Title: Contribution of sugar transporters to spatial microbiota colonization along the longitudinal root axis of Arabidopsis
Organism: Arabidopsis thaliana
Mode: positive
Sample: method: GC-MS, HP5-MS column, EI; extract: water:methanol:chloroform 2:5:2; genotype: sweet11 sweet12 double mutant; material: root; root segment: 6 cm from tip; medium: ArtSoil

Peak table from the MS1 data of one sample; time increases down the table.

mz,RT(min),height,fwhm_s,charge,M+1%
61.0,17.06,1.3e4,2,1,8
99.1,17.06,1.2e4,2,-,-
327.2,17.06,1.1e4,2,1,30
188.1,17.06,1.1e4,2,-,-
112.1,17.06,1.0e4,2,-,-
135.1,17.06,9.2e3,2,1,16
199.1,17.06,8.7e3,2,-,-
173.1,17.06,8.3e3,2,-,-
229.1,17.06,7.9e3,2,-,-
311.2,17.06,7.9e3,2,1,31
93.0,17.06,7.8e3,2,-,-
285.2,17.06,7.2e3,2,1,31
121.1,17.06,7.2e3,2,-,-
154.1,17.06,6.9e3,2,-,-
223.2,17.06,6.9e3,2,-,-
125.1,17.06,6.7e3,1,-,-
213.1,17.06,6.5e3,2,1,19
283.2,17.06,6.5e3,2,1,29
355.2,17.06,6.2e3,2,-,-
157.1,17.06,6.2e3,2,-,-
174.1,17.06,6.2e3,2,-,-
68.1,17.06,6.0e3,2,-,-
115.0,17.06,6.0e3,2,-,-
101.0,17.06,5.8e3,2,-,-
82.1,17.06,5.8e3,2,-,-
123.1,17.06,5.3e3,2,-,-
269.1,17.06,5.2e3,2,-,-
86.0,17.06,4.8e3,2,-,-
91.0,17.06,4.6e3,2,-,-
210.1,17.06,4.5e3,2,-,-
126.0,17.06,4.4e3,3,-,-
113.1,17.06,3.9e3,2,-,-
189.1,17.06,3.6e3,2,-,-
168.1,17.06,3.5e3,2,-,-
167.1,17.06,3.5e3,1,-,-
110.1,17.06,3.1e3,2,-,-
153.1,17.06,3.0e3,2,-,-
88.0,17.06,2.5e3,2,-,-
90.0,17.06,2.4e3,2,-,-
200.1,17.06,2.3e3,2,-,-
